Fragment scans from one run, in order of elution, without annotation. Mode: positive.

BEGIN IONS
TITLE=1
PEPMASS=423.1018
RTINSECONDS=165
95.0223 10
102.0662 12
112.0509 95
113.0536 9
114.0586 9
124.0428 11
127.0537 11
129.1004 16
136.0599 100
137.0614 11
138.0605 10
152.0571 11
161.0564 12
175.1243 11
189.0676 12
216.0873 52
217.0879 29
226.1592 12
267.0811 12
279.9659 13
285.1611 11
300.1949 12
305.0551 15
326.1560 14
334.3984 11
336.0964 12
339.1901 12
343.1159 12
END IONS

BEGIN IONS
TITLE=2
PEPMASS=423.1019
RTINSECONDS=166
112.0511 100
113.0533 10
129.1027 20
136.0619 99
138.0651 10
159.0961 11
169.0184 10
169.0960 11
192.0730 11
216.0886 18
239.1254 12
246.1185 10
265.1009 10
268.8142 11
272.1526 10
294.1944 10
305.0779 11
313.2363 10
314.0187 10
314.9363 12
319.9215 10
332.0740 25
332.9043 13
345.9306 12
348.7160 10
361.7233 10
407.2187 10
413.9854 10
END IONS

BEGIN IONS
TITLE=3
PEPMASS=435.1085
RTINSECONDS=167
104.0514 6
112.0480 10
129.1027 16
134.0280 6
136.0614 100
137.0638 6
156.0757 7
157.0643 5
161.0617 10
185.1016 6
214.0637 6
216.0897 8
225.0801 5
298.0815 7
305.0401 7
321.8109 5
337.8463 6
345.0392 6
351.1619 6
358.1591 6
359.1956 5
360.7134 6
361.2688 5
370.8951 5
371.1059 5
375.1307 7
385.0788 6
432.2253 6
END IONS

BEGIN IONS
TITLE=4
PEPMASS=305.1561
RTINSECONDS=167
102.0561 13
129.1022 53
130.0496 18
130.0882 13
146.0605 14
154.0930 13
158.1011 12
170.0603 13
177.0547 14
185.0965 12
188.0702 22
196.0905 13
198.0993 12
205.0954 13
207.9927 13
215.9780 12
220.1068 12
224.9547 15
227.1180 12
235.0804 12
244.1897 15
250.8934 12
253.1745 13
257.1418 14
260.8859 13
271.1293 12
297.2128 14
305.1583 100
END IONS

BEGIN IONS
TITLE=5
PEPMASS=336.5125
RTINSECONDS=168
114.1011 23
119.9631 20
134.1000 20
136.0758 100
137.0770 22
138.0792 22
168.1139 20
169.1296 19
181.0953 32
189.1214 23
200.0649 24
201.0903 33
211.1553 19
227.1089 20
233.0921 24
247.1388 26
250.1230 23
252.1053 21
255.1387 57
259.0537 23
269.1252 35
271.1162 21
284.1505 20
286.1542 33
292.9195 29
301.1740 25
307.1760 21
331.2108 22
END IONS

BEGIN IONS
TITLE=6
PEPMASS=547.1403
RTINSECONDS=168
126.0658 14
127.0487 13
145.0976 14
186.0831 13
187.0807 15
197.0150 14
207.0733 37
225.0871 100
225.1159 22
226.0917 27
227.0931 18
269.0002 14
283.1450 13
293.1270 22
293.1577 17
301.0920 20
323.0652 14
382.1515 16
395.8575 18
396.6974 15
424.1949 18
453.1602 17
464.2290 18
482.9900 14
493.2168 14
505.6071 16
506.9460 24
539.2590 14
END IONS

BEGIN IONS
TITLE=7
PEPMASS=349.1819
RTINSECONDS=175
110.0727 16
120.0793 12
127.0891 20
130.0497 21
130.0678 20
139.0373 12
146.1134 13
171.0322 14
173.0133 11
177.0627 17
185.0909 15
193.1477 17
195.1164 16
211.1417 18
216.1068 12
226.0785 15
235.0195 15
246.0250 13
255.8860 18
259.1627 14
263.1345 13
265.1236 15
267.9145 15
279.1441 14
280.9859 14
307.1901 16
338.1465 15
349.1836 100
END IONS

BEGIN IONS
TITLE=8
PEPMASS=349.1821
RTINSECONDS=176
116.0545 15
117.0730 16
135.0813 12
136.0679 15
148.0975 17
162.0770 15
164.9168 13
167.0398 18
181.0947 13
192.9845 15
195.0246 13
195.0746 12
213.8920 13
218.8980 14
222.1636 14
236.8873 14
240.9199 12
242.1664 11
242.9381 14
243.1832 11
258.1608 11
272.1724 14
276.1530 15
298.1537 11
320.2242 12
323.1261 17
324.8922 13
349.1816 100
END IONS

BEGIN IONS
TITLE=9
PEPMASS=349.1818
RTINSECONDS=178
110.0246 12
134.0930 13
146.0666 18
152.0935 12
173.0576 14
179.9635 13
185.1042 16
194.9105 13
202.1108 11
212.0534 11
213.1444 13
218.1212 12
224.0809 12
240.8888 14
241.1607 16
242.8852 14
256.9853 11
260.1694 13
261.1655 11
265.8724 11
266.1548 11
274.1160 12
293.1030 12
297.1852 11
299.0166 12
306.1234 13
308.0380 12
349.1827 100
END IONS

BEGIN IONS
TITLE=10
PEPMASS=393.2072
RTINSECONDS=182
110.0719 15
128.1074 11
133.0856 13
137.9879 11
141.1052 15
150.0242 13
159.1061 13
163.9649 11
170.9280 13
171.0321 12
174.1354 15
197.1034 14
207.1239 13
215.9078 13
222.1636 14
224.1346 11
226.0425 15
226.1502 13
245.0924 13
258.1512 14
263.1021 14
263.1311 13
266.1679 13
279.0509 16
313.1905 14
314.0716 14
330.1829 12
393.2126 100
END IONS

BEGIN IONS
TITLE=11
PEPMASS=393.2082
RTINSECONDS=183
79.9065 15
98.0274 15
120.0797 31
123.0783 19
126.9522 15
140.0799 16
149.0228 17
165.0293 14
169.1012 18
185.0529 21
197.0307 17
201.0965 17
207.8779 15
226.1182 16
228.1177 15
229.1017 20
235.0621 20
245.0924 17
251.1235 16
261.0562 14
261.0884 14
291.1031 16
294.0169 18
311.9660 17
325.1934 17
335.1193 18
341.2494 19
393.2050 100
END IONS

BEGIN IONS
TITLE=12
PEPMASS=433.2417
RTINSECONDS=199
112.0884 14
113.0703 14
120.0804 63
129.1043 14
145.0689 17
161.0601 17
162.9243 12
167.0912 12
169.1321 100
170.1380 15
178.1448 12
189.1223 32
197.1249 51
209.0877 13
215.1366 13
217.1310 36
219.0865 13
244.8682 15
245.1236 28
247.0874 12
254.1635 12
267.9177 13
269.1700 14
286.1759 26
339.1609 13
345.7050 12
358.9807 15
385.1453 13
END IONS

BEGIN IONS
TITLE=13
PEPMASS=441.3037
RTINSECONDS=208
116.0685 39
121.1036 10
141.0461 11
142.0239 12
160.0790 10
180.0943 11
185.1647 100
212.1438 10
213.1600 23
214.1559 10
220.9017 14
223.0870 10
229.1569 21
253.0984 11
253.1364 12
262.0443 11
275.0196 10
278.8713 11
281.2226 10
282.8569 15
287.1338 12
323.1402 10
340.2207 12
351.0350 13
370.9064 10
391.1281 10
426.1933 10
430.1672 13
END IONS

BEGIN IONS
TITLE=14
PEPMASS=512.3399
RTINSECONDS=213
116.0706 18
120.1005 7
129.1049 9
130.1018 7
143.1169 39
144.1210 7
145.1239 8
171.1132 100
172.1155 16
185.1287 8
195.1497 8
199.1798 14
200.1791 8
211.1445 14
213.1637 10
227.1739 25
229.1579 25
230.1552 9
231.1569 7
239.1749 14
240.1723 7
269.1340 8
284.1969 100
285.2016 13
299.1476 7
325.4052 10
377.1995 7
397.2644 10
END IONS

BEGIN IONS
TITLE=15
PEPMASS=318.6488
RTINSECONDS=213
104.0542 19
110.0727 30
120.0805 100
121.0868 17
130.0609 11
156.0773 87
157.0718 12
159.0876 35
163.0386 22
166.1458 14
166.8495 14
175.0843 21
188.0783 30
196.0682 15
201.0400 24
206.1284 19
211.0895 18
219.0776 17
231.0004 15
240.1174 15
253.9350 15
275.1254 13
277.9251 12
279.2072 15
285.2216 18
294.9219 16
298.9720 14
299.1544 18
END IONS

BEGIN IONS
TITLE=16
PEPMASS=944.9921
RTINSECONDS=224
183.1006 53
339.8609 55
357.1803 70
377.2109 41
394.1960 43
402.1221 76
442.2119 54
448.1999 72
448.2293 42
454.2492 59
501.1532 46
502.1936 61
557.1967 45
559.2103 42
572.2086 51
574.1997 65
643.2603 53
644.2163 42
701.2456 54
707.5529 100
714.2120 38
794.3209 64
794.7640 51
856.4011 53
856.4478 55
942.3924 58
942.5391 35
942.9118 62
END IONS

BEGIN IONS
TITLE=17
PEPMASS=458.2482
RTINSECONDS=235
104.1081 18
108.0857 15
121.1037 13
125.0000 10
128.0174 13
129.0982 12
148.1218 10
158.0862 14
159.0987 12
184.0735 100
186.0805 12
195.0608 10
199.9834 13
236.9333 11
240.0928 14
250.2099 10
259.8809 11
261.9060 10
268.8470 11
277.9352 11
286.1367 13
305.1565 16
308.8982 11
338.8935 11
342.2430 12
367.8698 11
369.2643 13
370.8914 12
END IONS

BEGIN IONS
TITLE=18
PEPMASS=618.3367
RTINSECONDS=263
126.0033 16
129.1050 15
135.0509 17
166.0844 15
184.0741 100
185.0883 13
225.0773 14
226.1115 13
240.1207 16
244.0936 19
247.9329 15
266.1779 16
271.1787 12
311.1725 15
342.8029 15
358.2009 15
394.2915 11
394.9042 11
402.8215 16
416.8292 13
458.0201 13
500.9598 15
503.8057 16
541.7997 12
542.1796 18
547.2656 17
567.3162 12
582.3362 18
END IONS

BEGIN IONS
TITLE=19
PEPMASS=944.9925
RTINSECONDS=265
289.1442 46
301.1200 59
328.1794 34
365.1801 50
369.8613 18
407.1991 64
451.1928 50
468.2732 39
471.1933 48
480.2042 36
524.3262 27
538.2988 35
578.7640 26
586.8160 35
616.8491 20
646.8518 42
648.7665 28
700.0781 36
740.0029 31
741.4545 50
767.8428 48
777.0632 64
819.6425 28
826.8779 25
838.5818 29
944.9900 100
END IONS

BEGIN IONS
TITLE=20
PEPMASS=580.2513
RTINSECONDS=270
117.0686 16
121.1014 15
139.1100 18
161.0954 18
161.1333 16
183.1142 15
183.1465 15
184.0714 15
225.1189 18
237.1078 25
242.0455 15
259.1979 15
285.1864 19
301.1749 19
303.1967 100
304.1959 38
305.2050 16
321.9573 15
325.1719 19
349.1398 16
351.1022 16
352.1808 16
374.8416 16
377.2292 42
397.2319 18
406.3156 22
476.0001 15
476.1564 15
END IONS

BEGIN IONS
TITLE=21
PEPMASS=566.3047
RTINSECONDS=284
106.0491 5
153.0499 4
178.0731 5
183.1035 4
184.0730 100
185.0775 10
186.0723 4
223.0991 5
278.1841 8
295.1819 4
321.8896 4
361.1976 5
396.2816 6
402.8653 6
411.9110 6
416.1102 4
418.8752 5
436.1485 5
436.5351 5
445.5374 5
479.8202 4
490.7936 5
493.0535 4
504.2474 4
509.5889 5
528.7648 4
548.3024 4
566.3116 13
END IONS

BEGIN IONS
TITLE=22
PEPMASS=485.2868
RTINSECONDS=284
99.0449 45
107.9554 36
111.0794 45
123.0386 30
133.0857 29
163.1124 30
174.0410 46
209.1166 30
211.9812 30
220.0390 41
232.9313 29
251.1300 30
279.1375 30
301.2200 32
335.2252 38
338.2087 29
354.9088 43
384.4075 34
395.8776 44
404.9611 49
412.2819 100
417.9186 32
421.2900 29
422.8027 33
430.3038 49
431.2910 30
482.2033 30
483.2571 30
END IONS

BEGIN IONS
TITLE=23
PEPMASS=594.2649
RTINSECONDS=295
123.0761 14
131.0843 14
135.1183 15
137.0554 20
163.1149 17
177.0891 40
202.1307 15
205.1239 15
239.1470 18
239.1839 14
267.1826 17
271.0670 15
275.1914 14
285.1895 22
303.1948 100
304.2004 28
305.1923 23
359.3503 23
361.1634 14
377.2260 55
378.2379 23
382.2604 15
383.4325 15
409.2575 20
410.2565 22
426.9168 14
441.9068 15
477.9038 22
END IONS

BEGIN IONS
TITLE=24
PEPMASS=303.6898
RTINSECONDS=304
103.9465 9
105.0666 8
107.0844 9
109.0976 8
111.0792 10
123.0795 8
125.0011 18
126.0500 8
135.0811 8
151.0741 7
151.1035 8
163.1452 14
166.0918 9
169.0312 10
177.1639 7
181.1320 9
184.0728 100
185.0760 10
220.9104 8
227.0398 8
237.0647 8
241.1947 8
244.9130 8
260.9146 8
279.2436 9
293.2780 7
294.2795 10
297.9335 9
END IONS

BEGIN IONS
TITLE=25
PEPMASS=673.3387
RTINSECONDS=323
95.0535 22
105.0665 37
119.0839 28
145.0479 28
145.0996 23
147.1168 31
155.0656 34
156.0858 22
157.0944 22
161.1317 25
163.0593 51
167.1119 21
171.1168 35
174.1329 26
175.1429 39
215.1789 100
216.1862 21
229.1915 29
230.1987 28
239.1775 63
257.1899 55
258.1915 23
275.2026 36
276.2073 23
349.2357 46
493.2762 31
515.9297 23
546.6141 23
END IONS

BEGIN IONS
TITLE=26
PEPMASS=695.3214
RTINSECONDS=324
205.0927 9
225.0922 14
239.1656 9
250.1691 16
250.9503 15
259.1244 9
323.1621 11
325.1364 18
356.1435 20
374.1064 16
377.1690 12
378.9916 12
380.1780 9
430.8821 9
433.1075 9
433.2110 15
471.8673 13
484.4918 18
487.8223 14
497.5270 18
506.9688 9
510.3171 11
510.4655 13
533.2775 13
541.8784 16
653.2094 10
693.4118 9
695.3301 100
END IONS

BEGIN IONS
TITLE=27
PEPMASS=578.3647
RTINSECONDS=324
104.1065 51
107.0805 10
107.9616 9
116.1039 7
132.1038 47
161.1006 7
184.0743 14
195.0359 8
209.1368 7
210.0876 9
237.0988 10
257.1005 9
319.1570 8
388.4136 10
404.8651 8
420.8001 8
452.0682 9
458.3182 8
494.9203 7
518.8403 8
534.3949 9
560.3618 43
561.3509 20
562.3546 11
576.2722 9
576.3334 8
576.3646 8
578.3660 100
END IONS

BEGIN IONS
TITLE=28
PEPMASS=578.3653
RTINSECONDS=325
104.1062 27
105.0677 5
105.1114 10
132.1011 24
133.1027 6
178.1040 7
184.0689 5
221.1593 5
227.1180 6
234.0868 5
234.1447 5
249.8449 6
251.1205 7
307.1592 5
319.9929 5
357.6623 9
409.8576 5
413.4877 7
416.3781 6
423.8304 5
463.8091 6
473.2385 5
488.8336 7
528.5222 6
560.3583 38
561.3636 17
562.3589 7
578.3713 100
END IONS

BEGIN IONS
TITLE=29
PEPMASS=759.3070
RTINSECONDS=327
201.1080 19
275.0351 28
293.0515 38
311.0707 21
315.1620 18
321.0489 82
323.0548 17
327.1382 17
339.0615 33
353.1079 27
373.2255 21
381.0668 22
382.0624 21
400.1697 17
422.1239 19
437.0995 100
455.1015 40
456.1192 27
471.8588 18
525.1833 17
597.2705 20
605.4547 22
609.9142 18
697.3663 24
713.3065 24
714.3055 22
755.3920 17
756.3167 22
END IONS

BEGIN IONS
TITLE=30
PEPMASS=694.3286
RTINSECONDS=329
332.0989 73
333.1805 69
333.2459 89
351.2553 73
352.2444 56
360.9253 53
365.3092 66
367.3203 55
370.2325 100
375.2195 60
380.2827 52
382.8795 77
389.2336 63
410.2445 63
451.2540 84
481.2424 63
495.3098 52
513.2613 60
528.9432 48
549.7637 90
608.3274 60
610.9760 90
619.8278 70
629.1476 69
649.0906 62
677.2455 49
691.6257 51
692.2695 53
END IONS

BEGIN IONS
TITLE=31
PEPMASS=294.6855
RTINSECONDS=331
104.1062 12
107.0897 17
117.9965 16
123.0854 10
124.9997 22
129.0649 8
131.0844 9
133.1007 8
135.0837 16
137.0942 8
142.0550 9
146.1111 9
147.1129 8
149.0923 14
179.1427 26
181.1525 9
184.0722 100
185.0787 23
186.0748 7
187.0836 9
190.0295 9
205.1596 7
207.1729 7
214.9149 14
232.9286 9
233.1835 8
261.2259 10
275.2007 8
END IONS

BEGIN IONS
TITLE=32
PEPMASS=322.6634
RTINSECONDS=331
104.1086 17
105.1085 16
111.0479 19
162.9467 39
179.1442 100
180.1441 22
180.9566 53
181.0211 17
181.9596 28
184.0707 35
191.1367 17
198.9700 68
209.1464 25
213.1099 17
214.9545 20
226.0966 18
229.0929 16
258.0491 17
260.0639 21
280.9093 17
284.1220 18
284.2413 19
286.1537 35
287.7786 19
293.1330 28
293.2136 41
307.0612 20
314.1530 20
END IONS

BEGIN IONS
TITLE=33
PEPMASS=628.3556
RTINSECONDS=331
113.1360 12
127.0600 13
137.1291 10
146.9829 35
184.0741 16
211.2039 25
212.2136 10
215.1426 12
285.2432 57
285.9180 10
286.2397 17
287.2623 12
294.6864 11
303.2508 28
343.1272 10
405.2951 21
408.0267 13
427.2889 20
445.2924 52
446.2935 13
451.8524 10
487.3389 11
551.2751 18
567.6670 10
569.2852 100
570.2859 23
611.4633 10
628.3519 32
END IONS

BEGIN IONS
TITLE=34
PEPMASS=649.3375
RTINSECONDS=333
104.1071 13
144.0187 11
150.0635 10
158.9633 12
165.1293 11
222.1936 7
262.1736 11
289.1443 9
302.0706 8
308.1399 11
318.2263 7
347.1055 9
388.8179 7
394.9044 9
399.8833 8
407.1792 9
431.1922 8
459.2051 8
486.2766 9
487.2926 9
513.0725 7
525.4344 8
541.2257 10
559.2351 8
563.2898 7
571.3337 7
588.3745 9
649.3405 100
END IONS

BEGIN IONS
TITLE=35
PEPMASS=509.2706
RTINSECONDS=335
104.1062 9
136.0498 8
137.0544 7
161.1257 9
179.0197 7
184.0741 8
221.1591 8
269.1111 8
295.1236 9
299.1096 8
312.9123 10
326.8967 8
331.0803 8
335.8957 8
337.3636 8
342.8947 11
347.2188 8
349.2625 8
375.2578 7
404.7886 8
413.0667 8
447.2610 8
449.2625 8
449.7814 10
451.8054 8
489.3350 8
507.2263 9
509.2727 100
END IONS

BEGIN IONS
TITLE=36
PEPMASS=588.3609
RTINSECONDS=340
104.1029 11
109.1019 12
172.0983 11
173.0603 18
175.1532 10
184.0718 100
185.0800 10
186.0804 10
191.1418 12
215.0227 10
219.0157 12
243.1708 11
253.1428 10
264.1976 11
283.2187 9
311.2389 14
312.8279 10
313.2504 10
329.2615 11
335.2177 9
352.1098 11
358.1403 9
386.6542 14
431.1958 11
457.1129 12
493.3760 9
527.1960 11
570.3481 9
END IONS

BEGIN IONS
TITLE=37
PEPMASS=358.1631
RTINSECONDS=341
101.0123 14
106.0163 14
112.9899 22
147.0331 24
156.0356 100
158.9963 20
165.0437 19
170.9957 13
175.0232 14
185.0340 14
192.0208 14
195.1386 14
196.1172 18
200.0453 23
210.0413 25
223.8875 14
228.0580 76
233.0451 16
237.0618 41
261.0190 14
277.1364 93
293.0509 28
309.0555 14
311.0638 18
317.1763 20
321.0532 14
339.0620 14
358.1650 72
END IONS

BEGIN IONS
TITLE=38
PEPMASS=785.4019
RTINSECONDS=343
104.1131 13
165.0906 18
264.0617 16
307.2249 15
335.0356 17
385.2076 14
390.3021 15
518.2371 20
530.2632 100
530.7617 56
531.2729 39
531.7524 14
532.2711 14
533.2780 25
553.2545 15
573.2515 13
607.1937 20
619.2331 18
627.8551 18
640.6656 18
655.3519 15
656.7944 15
659.1835 27
682.6681 22
692.9343 13
698.1462 15
701.3943 13
743.3678 17
END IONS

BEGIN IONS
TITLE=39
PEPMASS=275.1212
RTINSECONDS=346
98.9748 24
99.9849 31
105.0671 26
109.1040 15
112.9908 29
117.0718 17
119.0146 21
119.0848 17
124.0273 16
131.0015 100
133.0971 26
147.0294 22
149.0104 30
155.8769 13
156.0354 36
158.9961 19
166.0869 14
167.0201 14
185.0882 16
186.0071 14
191.0189 26
191.0513 13
207.8923 13
212.9463 16
227.0185 17
231.1396 14
233.0351 17
235.1305 17
END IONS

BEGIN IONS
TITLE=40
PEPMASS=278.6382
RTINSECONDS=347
92.0564 26
104.1076 46
112.9890 25
116.9847 23
121.0204 31
130.9991 56
132.0888 25
139.0303 27
149.1310 25
150.0365 23
150.9765 26
151.0596 24
156.0372 54
159.0044 36
159.0410 28
166.0620 36
166.0835 29
184.0742 100
185.0448 23
195.0135 24
196.0014 24
196.9554 23
210.9624 23
215.1804 23
238.1724 26
240.1002 47
242.0611 24
242.1044 24
END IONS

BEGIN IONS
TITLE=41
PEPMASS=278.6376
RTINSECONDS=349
91.0528 21
97.0291 21
98.0305 9
98.9747 11
112.9913 9
116.0117 15
119.0168 10
121.0993 17
123.0187 9
127.0328 15
131.0028 100
132.0045 15
134.9969 22
135.1172 12
143.0000 19
147.0303 18
149.0092 29
150.0463 10
156.0348 64
158.0306 19
159.0008 15
159.1171 10
171.0019 10
173.0148 12
191.0211 11
203.0232 11
233.0305 12
240.0999 13
END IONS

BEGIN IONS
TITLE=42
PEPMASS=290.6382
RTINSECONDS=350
104.1072 100
105.0741 19
107.0825 19
111.9852 31
123.0497 21
133.9595 18
136.9303 32
145.0977 21
153.0376 20
162.1277 20
162.9435 57
163.1866 19
166.0613 28
180.9502 29
181.0206 52
181.1162 20
184.0728 53
185.0476 18
192.9582 33
197.0621 20
210.8006 19
223.0634 21
228.8911 26
228.9743 26
236.9836 22
240.0405 26
240.1021 44
241.1116 21
END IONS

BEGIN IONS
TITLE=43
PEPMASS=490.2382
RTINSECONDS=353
104.1085 26
120.0941 12
151.1454 13
158.9990 18
182.9933 14
219.0219 14
221.1373 10
225.1252 10
233.8587 11
235.2038 16
238.0130 10
245.0554 11
253.1051 12
261.0663 13
270.1278 11
279.0384 18
291.1952 11
301.1779 10
319.1748 10
321.0418 11
328.1927 20
345.1320 12
367.1528 11
381.1566 14
381.2615 10
382.7124 11
409.7291 10
488.3570 100
END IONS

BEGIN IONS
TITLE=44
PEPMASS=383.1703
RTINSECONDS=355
131.0011 17
131.0833 9
147.0314 17
148.0443 8
156.0348 38
158.9949 12
159.1137 7
170.9951 17
182.0321 9
205.0442 7
217.0397 11
219.0170 7
219.0523 7
221.1175 38
228.0562 46
229.0597 9
233.0294 8
237.0636 23
275.0457 7
293.0537 20
302.1456 100
303.1497 12
311.0640 8
321.0486 10
323.0546 8
367.1928 20
368.1970 14
383.1725 55
END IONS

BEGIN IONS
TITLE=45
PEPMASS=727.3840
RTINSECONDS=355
107.0834 34
119.0852 32
123.1164 39
131.0845 50
147.1149 58
159.1147 54
161.1333 68
163.0593 53
169.1020 35
175.1138 32
175.1510 55
187.1486 33
189.1575 38
199.1133 33
199.1411 32
201.1632 34
211.1479 34
215.1832 68
223.1510 32
227.1791 51
233.1519 34
241.1601 44
293.2266 57
311.2369 100
312.2386 38
329.2460 68
386.2788 44
403.2836 79
END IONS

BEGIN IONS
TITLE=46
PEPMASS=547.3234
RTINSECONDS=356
91.0623 12
97.0273 10
111.0479 12
115.0384 11
115.9645 11
123.0806 12
131.0899 16
137.0638 11
143.1100 10
155.0828 10
157.0993 11
161.0930 16
169.1013 14
171.0009 12
183.1143 10
184.0730 100
185.0783 17
185.1332 10
213.1679 10
222.1518 11
275.0508 11
293.0490 15
302.1389 11
303.1469 10
383.1703 29
386.2764 10
474.8851 10
545.3071 10
END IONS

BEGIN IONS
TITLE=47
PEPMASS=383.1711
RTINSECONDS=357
105.0697 19
131.0077 26
146.0196 20
147.0305 21
156.0365 49
166.0843 21
177.0097 19
183.0415 18
184.1066 19
185.0069 33
195.0218 18
198.0405 22
202.0317 19
209.0474 19
221.1176 36
222.0183 20
228.0562 28
229.0596 24
237.0595 51
261.1335 20
293.0523 22
299.0994 20
302.1449 100
311.0581 24
319.1176 21
321.0494 22
375.1924 21
383.1769 38
END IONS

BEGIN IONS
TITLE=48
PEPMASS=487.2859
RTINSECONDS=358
132.0986 7
133.1062 7
139.0302 8
154.9415 6
160.9918 8
167.1014 8
185.0384 8
188.0155 8
201.9807 8
203.0584 7
219.0952 8
241.0928 6
259.0716 8
259.1049 8
269.0752 7
277.2453 6
300.1741 6
301.1438 10
308.8629 6
315.1411 6
319.1863 8
332.8788 7
351.1618 8
357.0977 6
372.9329 8
396.2020 7
485.2669 6
487.2862 100
END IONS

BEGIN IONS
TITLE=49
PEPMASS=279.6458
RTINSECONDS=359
104.1090 9
112.9921 16
118.9204 16
125.0005 29
139.0513 10
147.0024 9
152.9484 10
154.1103 12
156.0135 15
156.9446 10
163.9853 10
166.0612 17
180.9631 14
181.0244 22
183.0253 10
184.0739 100
184.9446 11
192.9577 10
194.9523 9
195.9260 12
198.9264 10
205.0954 10
210.9681 11
211.9984 10
212.9412 10
230.9338 10
240.1018 19
276.1595 10
END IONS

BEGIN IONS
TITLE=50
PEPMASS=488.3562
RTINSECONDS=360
92.0563 7
97.0271 5
104.1059 40
105.1091 8
132.1015 19
139.0044 7
153.1138 7
184.0749 7
219.2072 7
223.1465 5
237.2304 5
249.1595 5
250.1342 6
261.0724 5
271.0801 6
275.0263 6
279.0376 8
292.0887 7
299.1716 5
319.1890 6
325.9871 7
329.1928 6
336.8849 6
337.0128 7
342.1065 5
382.7820 8
470.3395 10
488.3569 100
END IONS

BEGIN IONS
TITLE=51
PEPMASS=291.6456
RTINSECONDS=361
97.0664 25
104.1067 67
112.9907 41
117.9532 20
125.0003 70
131.0024 23
131.0844 22
136.9999 25
139.0280 25
152.0593 26
162.9481 39
166.0628 41
176.1002 25
180.9556 39
181.0305 25
184.0753 100
185.0783 37
188.9118 23
196.9583 23
198.9677 24
201.1051 25
208.0072 21
210.0905 49
211.0695 26
215.1075 23
240.1028 41
243.0500 24
262.1155 21
END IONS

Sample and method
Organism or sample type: Acropora yongei
Mass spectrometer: maXis
Preparation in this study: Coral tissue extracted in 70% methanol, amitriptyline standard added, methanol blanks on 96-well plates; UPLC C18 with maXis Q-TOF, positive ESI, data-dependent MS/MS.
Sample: extract: 70% methanol; material: coral tissue extract; method: C18 UPLC, positive ESI, maXis Q-TOF
Data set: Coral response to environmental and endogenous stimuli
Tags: coral, bleaching, growth, ontogeny
